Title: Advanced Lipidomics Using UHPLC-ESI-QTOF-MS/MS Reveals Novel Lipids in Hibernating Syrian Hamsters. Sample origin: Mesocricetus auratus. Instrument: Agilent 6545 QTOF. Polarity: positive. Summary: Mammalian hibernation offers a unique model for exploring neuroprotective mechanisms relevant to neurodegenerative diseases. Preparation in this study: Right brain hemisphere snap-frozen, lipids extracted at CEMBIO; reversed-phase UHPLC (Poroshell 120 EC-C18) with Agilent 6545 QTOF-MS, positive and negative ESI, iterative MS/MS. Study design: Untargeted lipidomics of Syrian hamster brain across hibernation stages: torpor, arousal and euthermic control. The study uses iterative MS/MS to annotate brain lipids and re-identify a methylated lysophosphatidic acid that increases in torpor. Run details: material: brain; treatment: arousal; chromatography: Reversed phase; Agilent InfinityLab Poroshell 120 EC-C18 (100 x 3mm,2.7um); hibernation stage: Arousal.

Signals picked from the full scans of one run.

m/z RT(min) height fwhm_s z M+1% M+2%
214.006 0.75 1.3e3 4 - - -
199.990 0.75 1.3e3 3 - - -
206.139 0.75 1.0e3 6 - - -
184.096 0.75 5.9e2 4 - - -
153.102 0.75 5.3e2 7 - - -
222.988 0.77 3.6e3 4 - - -
371.228 0.77 2.5e3 4 - - -
305.157 0.77 2.1e3 3 - - -
231.939 0.77 1.8e3 6 - - -
108.946 0.77 1.7e3 3 - - -
140.069 0.77 1.6e3 7 - - -
140.053 0.77 1.6e3 4 - - -
215.964 0.77 1.4e3 15 - - -
491.299 0.77 1.3e3 3 - - -
244.958 0.77 1.3e3 3 - - -
503.333 0.77 1.1e3 4 - - -
459.308 0.77 9.2e2 4 - - -
245.954 0.77 7.6e2 4 - - -
185.032 0.77 6.0e2 4 - - -
233.078 0.79 2.5e3 4 - - -
120.102 0.79 2.4e3 4 - - -
261.131 0.79 2.3e3 4 - - -
232.191 0.79 2.2e3 4 - - -
217.104 0.79 1.8e3 4 - - -
119.035 0.79 1.7e3 4 - - -
136.075 0.79 1.1e3 7 - - -
476.985 0.79 8.1e2 4 - - -
155.154 0.79 7.7e2 5 - - -
166.054 0.79 7.6e2 6 - - -
209.956 0.79 7.0e2 5 - - -
106.050 0.79 5.7e2 6 - - -
533.344 0.79 5.1e2 10 - - -
152.106 0.80 3.1e3 4 - - -
268.104 0.80 1.7e3 5 - - -
226.180 0.80 1.6e3 3 - - -
110.035 0.80 1.5e3 5 - - -
298.992 0.80 7.8e2 10 - - -
127.074 0.80 7.7e2 48 - - -
205.097 0.80 5.0e2 6 - - -
146.060 0.82 1.7e3 4 - - -
103.055 0.82 1.3e3 5 - - -
182.082 0.82 1.2e3 8 - - -
178.108 0.82 1.1e3 14 - - -
131.162 0.82 8.2e2 7 - - -
260.196 0.82 7.9e2 12 - - -
109.076 0.82 7.9e2 7 - - -
107.049 0.82 7.1e2 14 - - -
122.057 0.82 6.6e2 7 - - -
203.107 0.82 5.7e2 8 - - -
336.948 0.82 5.4e2 4 - - -
351.213 0.84 2.1e3 4 - - -
293.161 0.84 1.9e3 4 - - -
320.975 0.84 8.8e2 15 - - -
170.092 0.84 6.6e2 9 - - -
425.209 0.84 6.2e2 10 - - -
264.159 0.84 5.0e2 42 - - -
141.066 0.84 4.9e2 10 - - -
385.213 0.85 2.2e3 3 - - -
161.096 0.85 1.1e3 4 - - -
309.148 0.85 1.0e3 6 - - -
344.187 0.85 6.8e2 4 - - -
441.190 0.85 5.3e2 15 - - -
437.206 0.85 5.0e2 8 - - -
176.876 0.87 9.4e2 11 - - -
251.185 0.87 7.3e2 9 - - -
397.177 0.87 7.0e2 7 - - -
216.159 0.87 6.9e2 4 - - -
349.142 0.87 5.7e2 5 - - -
439.221 0.87 5.2e2 6 - - -
309.227 0.89 1.6e3 5 - - -
161.129 0.89 1.2e3 13 - - -
381.180 0.89 1.0e3 5 - - -
397.213 0.89 8.9e2 4 - - -
351.160 0.89 4.6e2 6 - - -
427.223 0.89 4.5e2 6 - - -
318.275 0.90 1.8e3 6 - - -
298.178 0.90 1.2e3 4 - - -
203.149 0.90 1.2e3 11 - - -
425.245 0.90 1.0e3 8 - - -
423.228 0.90 5.8e2 10 - - -
157.140 0.90 5.6e2 20 - - -
399.232 0.90 5.6e2 11 - - -
228.196 0.92 2.9e3 5 - - -
307.133 0.92 2.1e3 4 1 23 -
160.901 0.92 1.6e3 12 - - -
144.102 0.92 1.3e3 19 - - -
337.145 0.92 9.8e2 10 1 36 -
167.082 0.92 9.3e2 6 - - -
381.217 0.92 7.5e2 4 - - -
305.153 0.92 7.3e2 6 - - -
109.102 0.92 4.7e2 6 - - -
169.133 0.92 4.7e2 18 - - -
189.134 0.94 8.1e2 14 - - -
109.029 0.94 6.8e2 32 - - -
222.029 0.94 5.4e2 18 - - -
437.246 0.94 4.8e2 7 - - -
144.927 0.95 2.2e3 27 - - -
485.358 0.95 1.6e3 4 - - -
283.019 0.95 1.5e3 46 - - -
413.244 0.95 6.8e2 7 - - -
202.217 0.95 5.3e2 10 - - -
101.059 0.95 4.6e2 7 - - -
423.199 0.97 1.3e3 4 - - -
113.060 0.97 9.1e2 4 - - -
379.201 0.97 4.8e2 21 - - -
277.180 0.97 4.8e2 20 - - -
279.093 0.99 1.2e3 144 - - -
158.154 0.99 7.9e2 5 - - -
307.169 0.99 7.2e2 11 - - -
234.185 0.99 5.6e2 39 - - -
286.232 1.00 9.9e2 179 - - -
325.228 1.00 9.5e2 7 - - -
435.270 1.00 5.6e2 9 - - -
659.375 1.02 3.6e3 4 - - -
267.172 1.02 1.6e3 4 - - -
206.055 1.02 1.3e3 22 - - -
125.000 1.02 4.6e2 17 - - -
190.125 1.02 4.6e2 6 - - -
430.244 1.04 2.2e3 5 1 22 -
130.097 1.04 9.6e2 17 - - -
208.133 1.04 8.3e2 126 - - -
238.144 1.04 6.6e2 27 - - -
158.092 1.04 5.9e2 22 - - -
130.087 1.05 1.2e3 92 - - -
258.181 1.05 9.2e2 135 - - -
163.039 1.05 4.7e2 16 - - -
180.903 1.07 6.5e2 44 - - -
281.139 1.09 3.2e3 4 - - -
135.080 1.09 2.3e3 5 - - -
460.269 1.09 2.1e3 3 - - -
305.001 1.09 1.1e3 70 - - -
397.202 1.09 1.1e3 4 - - -
544.362 1.09 8.3e2 4 - - -
437.193 1.09 6.5e2 5 - - -
228.038 1.09 5.0e2 33 - - -
127.039 1.10 1.1e3 26 - - -
859.479 1.10 7.2e2 4 - - -
111.076 1.12 5.5e2 36 - - -
158.997 1.14 5.9e2 159 - - -
599.389 1.15 1.5e3 4 - - -
327.232 1.15 1.4e3 8 - - -
321.148 1.15 1.2e3 4 - - -
241.979 1.15 5.8e2 36 - - -
178.945 1.15 4.7e2 19 - - -
149.100 1.17 8.3e2 25 - - -
225.016 1.17 5.4e2 36 - - -
116.107 1.17 4.9e2 8 - - -
171.155 1.17 4.8e2 38 - - -
240.153 1.17 4.8e2 15 - - -
341.263 1.19 2.8e3 203 - - -
228.179 1.20 1.4e3 110 - - -
303.232 1.20 6.7e2 13 - - -
272.259 1.22 8.8e2 13 - - -
189.160 1.22 6.5e2 31 - - -
254.138 1.24 1.2e3 158 - - -
401.348 1.25 1.4e3 5 - - -
135.044 1.25 1.2e3 80 - - -
344.297 1.25 9.1e2 6 - - -
130.097 1.27 8.6e2 8 - - -
319.228 1.27 4.7e2 8 - - -
106.086 1.27 4.6e2 55 - - -
123.117 1.27 4.5e2 19 - - -
400.292 1.29 7.2e2 58 - - -
147.114 1.29 7.2e2 47 - - -
385.272 1.29 6.0e2 5 - - -
253.215 1.29 5.1e2 21 - - -
223.064 1.30 9.3e2 4 - - -
325.225 1.30 5.3e2 11 - - -
178.123 1.32 1.6e3 151 - - -
327.253 1.32 1.0e3 9 - - -
335.232 1.32 6.2e2 19 - - -
403.317 1.34 1.2e3 9 - - -
170.118 1.34 6.2e2 9 - - -
385.299 1.35 4.5e2 33 - - -
202.216 1.37 4.9e2 43 - - -
196.181 1.40 6.7e2 73 - - -
444.369 1.42 6.7e2 6 - - -
301.222 1.42 5.4e2 32 - - -
566.427 1.42 4.6e2 42 - - -
414.319 1.44 6.3e2 6 - - -
470.368 1.44 5.3e2 7 - - -
104.992 1.45 4.8e2 23 - - -
180.978 1.49 5.8e2 70 - - -
288.254 1.50 8.2e2 5 - - -
180.127 1.52 6.4e2 59 - - -
256.299 1.55 4.9e2 6 - - -
316.234 1.57 1.1e3 208 - - -
279.159 1.57 7.6e2 9 - - -
188.165 1.57 5.3e2 92 - - -
389.259 1.57 4.8e2 44 - - -
114.109 1.57 4.6e2 14 - - -
142.948 1.59 5.7e2 46 - - -
190.126 1.59 4.8e2 20 - - -
115.093 1.60 5.8e2 37 - - -
620.435 1.60 5.4e2 4 - - -
263.082 1.60 4.8e2 53 - - -
149.023 1.62 2.2e3 11 - - -
576.409 1.64 1.3e3 4 - - -
252.123 1.64 9.3e2 111 - - -
372.310 1.65 3.3e3 4 1 26 -
250.144 1.65 1.2e3 133 - - -
297.082 1.65 1.1e3 4 - - -
223.065 1.65 8.5e2 7 - - -
374.327 1.65 6.2e2 13 - - -
528.411 1.65 5.4e2 9 - - -
592.264 1.67 1.5e3 5 1 29 -
614.246 1.67 7.2e2 4 - - -
246.930 1.67 5.1e2 56 - - -
532.384 1.68 1.7e3 4 - - -
484.385 1.68 7.9e2 8 - - -
397.292 1.68 6.7e2 9 - - -
645.497 1.70 4.9e2 26 - - -
488.358 1.72 3.5e3 5 1 32 -
357.300 1.72 1.1e3 9 - - -
440.358 1.72 9.1e2 5 - - -
169.133 1.72 4.7e2 46 - - -
546.282 1.72 4.7e2 4 - - -
371.327 1.73 1.9e3 5 - - -
140.002 1.73 8.1e2 152 - - -
429.380 1.73 6.8e2 6 - - -
281.247 1.73 6.0e2 54 - - -
202.108 1.73 5.2e2 66 - - -
395.277 1.75 1.4e3 5 - - -
373.295 1.75 1.2e3 6 - - -
441.788 1.77 6.1e2 4 - - -
396.332 1.77 5.8e2 7 - - -
419.276 1.77 5.0e2 29 - - -
324.228 1.78 7.3e2 131 - - -
342.265 1.78 5.8e2 117 - - -
171.155 1.78 5.4e2 41 - - -
234.918 1.78 5.0e2 158 - - -
258.280 1.80 4.8e2 5 - - -
441.332 1.82 1.0e3 6 - - -
383.280 1.82 8.9e2 5 - - -
350.326 1.82 7.3e2 55 - - -
352.306 1.82 4.8e2 4 - - -
345.232 1.82 4.6e2 39 - - -
186.912 1.83 1.7e3 94 - - -
228.900 1.83 6.5e2 39 - - -
161.096 1.83 4.6e2 8 - - -
356.280 1.85 2.2e3 5 - - -
397.306 1.85 1.6e3 4 - - -
252.159 1.85 7.4e2 124 - - -
766.530 1.85 6.3e2 4 - - -
338.254 1.85 5.2e2 10 - - -
291.253 1.87 7.7e2 5 - - -
288.290 1.88 2.1e3 8 - - -
262.981 1.88 7.9e2 68 - - -
164.929 1.90 2.1e3 128 - - -
298.274 1.92 9.6e2 6 - - -
295.210 1.92 4.8e2 70 - - -
678.477 1.93 7.1e2 6 - - -
280.263 1.93 6.7e2 10 - - -
180.126 1.93 5.9e2 91 - - -
264.159 1.93 5.3e2 79 - - -
311.184 1.93 4.7e2 31 - - -
163.039 1.93 4.6e2 32 - - -
472.343 1.95 9.0e2 4 - - -
258.278 1.95 4.9e2 7 - - -
516.307 1.97 6.4e2 5 - - -
634.452 1.98 9.3e2 6 1 32 -
206.916 1.98 8.6e2 93 - - -
542.425 1.98 6.1e2 5 - - -
431.348 2.02 3.5e3 5 - - -
390.322 2.02 1.4e3 7 - - -
373.295 2.02 1.2e3 5 - - -
174.149 2.02 5.8e2 47 - - -
411.322 2.02 5.0e2 4 - - -
454.347 2.03 2.1e3 219 - - -
590.426 2.03 1.2e3 6 1 36 -
141.113 2.03 7.9e2 36 - - -
356.287 2.03 5.9e2 8 - - -
498.400 2.03 5.9e2 13 - - -
477.310 2.03 4.6e2 47 - - -
548.274 2.05 2.4e3 5 - - -
452.277 2.05 1.7e3 5 - - -
357.299 2.05 5.3e2 5 - - -
214.253 2.07 9.6e2 9 - - -
546.400 2.08 1.1e3 7 - - -
350.332 2.08 4.9e2 6 - - -
590.321 2.10 1.5e3 5 - - -
100.112 2.10 8.2e2 72 - - -
820.598 2.10 6.3e2 5 - - -
209.164 2.10 5.1e2 48 - - -
524.275 2.12 2.5e3 4 - - -
546.257 2.12 1.0e3 4 - - -
361.274 2.12 5.7e2 4 - - -
334.222 2.12 5.2e2 68 - - -
124.025 2.13 7.3e2 30 - - -
433.328 2.13 6.9e2 4 - - -
122.054 2.13 6.4e2 79 - - -
410.346 2.13 6.3e2 7 - - -
652.412 2.13 4.6e2 78 - - -
465.359 2.15 1.9e3 8 - - -
407.301 2.15 8.8e2 7 - - -
332.964 2.17 1.5e3 4 - - -
776.573 2.17 1.1e3 5 1 37 -
566.321 2.18 1.8e3 5 - - -
236.128 2.18 1.5e3 146 - - -
758.205 2.18 8.5e2 5 - - -
732.546 2.20 1.7e3 6 1 32 -
272.295 2.20 1.5e3 8 - - -
342.300 2.20 9.3e2 7 - - -
652.259 2.20 9.0e2 4 - - -
458.347 2.20 8.3e2 7 - - -
114.111 2.20 5.5e2 26 - - -
666.433 2.22 1.2e3 6 1 43 -
688.520 2.23 1.9e3 7 1 31 -
273.228 2.23 5.1e2 179 - - -
338.254 2.23 5.0e2 25 - - -
226.134 2.25 1.3e3 119 - - -
628.259 2.27 9.8e2 4 - - -
734.205 2.27 8.0e2 4 - - -
414.318 2.27 6.7e2 9 - - -
192.123 2.27 4.6e2 8 - - -
644.494 2.28 2.6e3 6 1 40 -
149.045 2.30 2.4e3 4 - - -
281.051 2.30 2.0e3 5 - - -
167.055 2.30 1.9e3 5 - - -
207.032 2.30 7.0e2 4 - - -
138.092 2.30 5.3e2 14 - - -
478.293 2.32 2.1e3 5 - - -
521.183 2.32 1.3e3 4 - - -
480.157 2.32 1.0e3 4 - - -
485.112 2.32 6.7e2 4 - - -
459.344 2.32 6.1e2 9 - - -
600.469 2.33 3.5e3 5 1 35 -
433.317 2.33 1.6e3 7 1 34 -
444.403 2.33 6.8e2 4 - - -
268.915 2.33 5.2e2 94 - - -
258.279 2.33 5.1e2 26 - - -
190.125 2.33 4.9e2 27 - - -
491.371 2.35 1.7e3 7 1 34 -
355.368 2.35 7.0e2 15 - - -
400.293 2.37 8.6e2 52 - - -
508.339 2.37 6.1e2 4 - - -
225.196 2.37 5.0e2 75 - - -
407.256 2.40 7.8e2 5 - - -
101.097 2.40 6.2e2 10 - - -
518.322 2.42 2.4e3 5 1 25 -
351.230 2.42 1.8e3 5 - - -
368.315 2.42 1.2e3 7 - - -
554.393 2.42 9.6e2 4 - - -
457.187 2.42 7.8e2 4 - - -
143.125 2.42 7.2e2 67 - - -
279.159 2.42 5.5e2 5 - - -
301.222 2.42 5.2e2 74 - - -
185.079 2.42 4.8e2 25 - - -
373.212 2.43 2.1e3 4 - - -
455.214 2.43 1.7e3 4 - - -
346.274 2.43 1.5e3 5 - - -
413.203 2.43 1.4e3 4 - - -
561.158 2.43 8.9e2 4 - - -
479.175 2.43 7.8e2 4 - - -
459.378 2.43 7.7e2 4 - - -
169.134 2.43 6.5e2 26 - - -
493.170 2.43 4.9e2 4 - - -
317.247 2.45 8.1e2 13 - - -
497.424 2.45 7.0e2 31 - - -
463.316 2.45 5.6e2 45 - - -
172.097 2.50 5.4e2 118 - - -
210.196 2.50 4.9e2 20 - - -
454.293 2.52 2.6e3 5 1 34 -
546.355 2.52 1.1e3 7 - - -
298.274 2.53 1.6e3 5 - - -
399.357 2.53 1.1e3 10 - - -
476.275 2.53 6.3e2 4 - - -
356.325 2.53 5.8e2 8 - - -
322.272 2.55 2.4e3 7 - - -
496.421 2.55 1.7e3 104 - - -
924.014 2.55 1.3e3 260 - - -
382.281 2.55 5.1e2 119 - - -
342.336 2.55 4.6e2 6 - - -
570.354 2.57 1.7e3 5 1 30 -
456.286 2.57 6.2e2 42 - - -
433.276 2.57 6.2e2 5 - - -
407.337 2.57 5.9e2 10 - - -
215.176 2.58 5.0e2 55 - - -
544.337 2.60 2.2e3 5 1 35 -
412.389 2.60 2.1e3 5 1 30 -
349.211 2.60 1.7e3 5 - - -
395.304 2.60 1.5e3 6 - - -
443.305 2.60 1.5e3 19 1 34 -
429.289 2.60 1.3e3 7 1 27 -
431.214 2.60 1.3e3 5 - - -
600.324 2.62 2.4e3 5 1 33 -
409.321 2.62 1.4e3 9 1 34 -
580.409 2.62 1.3e3 5 - - -
504.309 2.62 1.2e3 6 - - -
423.337 2.62 1.1e3 5 - - -
560.311 2.62 7.7e2 4 - - -
437.352 2.62 4.6e2 18 - - -
380.337 2.63 2.4e3 13 1 26 -
287.208 2.63 1.1e3 227 - - -
367.270 2.63 1.0e3 32 - - -
334.223 2.63 5.3e2 45 - - -
671.200 2.65 9.3e2 5 - - -
421.361 2.65 6.0e2 22 - - -
263.081 2.65 5.5e2 102 - - -
673.200 2.65 5.1e2 4 - - -
